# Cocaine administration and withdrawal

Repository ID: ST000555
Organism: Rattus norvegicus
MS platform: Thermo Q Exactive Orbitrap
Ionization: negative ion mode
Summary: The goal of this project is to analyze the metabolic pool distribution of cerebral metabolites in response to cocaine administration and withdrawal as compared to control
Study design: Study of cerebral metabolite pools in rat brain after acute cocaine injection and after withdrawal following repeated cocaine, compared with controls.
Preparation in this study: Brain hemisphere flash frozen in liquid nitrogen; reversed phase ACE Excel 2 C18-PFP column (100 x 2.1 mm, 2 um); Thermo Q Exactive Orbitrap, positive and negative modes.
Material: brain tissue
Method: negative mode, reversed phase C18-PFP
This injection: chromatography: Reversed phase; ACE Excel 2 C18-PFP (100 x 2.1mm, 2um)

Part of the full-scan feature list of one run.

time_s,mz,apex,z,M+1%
295,883.5,5.5e3,-,-
295,311.3,3.4e4,1,19
295,183.1,1.6e4,-,-
295,433.3,1.0e4,1,42
295,390.3,9.6e3,-,-
295,333.3,7.8e3,-,-
295,323.3,5.9e3,-,-
295,391.2,5.5e3,-,-
295,447.5,5.2e3,-,-
296,227.2,1.2e4,-,-
296,535.5,1.1e4,1,38
296,263.2,6.8e3,-,-
296,934.9,5.5e3,-,-
296,483.2,9.7e3,-,-
296,565.3,6.9e3,-,-
296,250.2,2.0e4,-,-
296,335.2,1.9e4,-,-
296,315.3,1.6e4,-,-
296,487.4,1.2e4,-,-
296,327.3,9.6e3,-,-
296,488.3,7.6e3,-,-
296,342.2,5.9e3,-,-
297,253.2,1.3e4,1,20
297,228.9,6.0e3,-,-
297,990.3,5.2e3,-,-
298,319.3,3.8e4,-,-
298,339.3,3.4e4,1,25
298,211.2,1.4e4,1,20
298,301.2,1.4e4,-,-
298,207.0,1.4e4,-,-
298,457.4,8.2e3,1,42
298,765.6,6.5e3,-,-
298,964.5,6.0e3,-,-
298,169.1,5.8e3,-,-
298,449.2,3.0e4,1,41
298,399.3,1.5e4,-,-
298,309.3,1.5e4,-,-
298,389.3,9.8e3,-,-
298,927.7,9.0e3,-,-
298,285.2,9.0e3,-,-
298,931.5,7.4e3,-,-
298,334.4,6.9e3,-,-
298,905.7,5.7e3,-,-
298,310.4,5.5e3,-,-
299,475.1,2.2e4,-,-
299,400.3,1.5e4,-,-
299,369.1,1.4e4,-,-
299,519.3,1.2e4,1,37
299,359.3,1.1e4,-,-
299,981.6,7.8e3,-,-
299,513.5,7.5e3,-,-
299,374.3,6.4e3,-,-
299,371.3,6.4e3,-,-
299,385.4,6.3e3,-,-
299,405.3,6.1e3,-,-
299,920.2,5.3e3,-,-
299,497.3,4.3e4,1,29
299,536.3,2.1e4,-,-
299,325.3,1.7e4,-,-
299,248.2,1.7e4,-,-
299,277.2,1.3e4,-,-
299,537.5,1.3e4,-,-
299,329.3,1.2e4,-,-
299,916.4,1.2e4,-,-
299,432.3,8.2e3,-,-
299,579.7,7.6e3,-,-
299,950.5,7.4e3,-,-
299,979.4,6.8e3,-,-
299,811.9,6.5e3,-,-
299,368.3,5.8e3,-,-
299,656.5,5.8e3,-,-
300,422.2,3.7e4,-,-
300,464.4,2.9e4,-,-
300,195.1,2.7e4,1,19
300,510.8,2.4e4,1,32
300,894.0,2.2e4,-,-
300,423.3,2.0e4,-,-
300,803.5,2.0e4,-,-
300,466.7,1.4e4,-,-
300,802.0,1.4e4,-,-
300,897.5,1.2e4,-,-
300,824.7,9.8e3,-,-
300,268.3,7.3e3,-,-
300,869.5,6.7e3,-,-
300,829.8,6.3e3,-,-
300,895.3,6.1e3,-,-
300,918.4,6.0e3,1,44
300,939.4,5.9e3,-,-
300,996.2,5.8e3,-,-
300,343.4,2.6e4,1,35
300,804.3,1.7e4,-,-
300,784.4,1.5e4,-,-
300,834.0,1.0e4,-,-
300,314.3,6.8e3,-,-
301,445.1,3.6e4,-,-
301,831.4,1.3e4,-,-
301,928.6,1.1e4,-,-
301,875.9,1.1e4,-,-
301,914.4,7.8e3,-,-
301,921.9,6.8e3,-,-
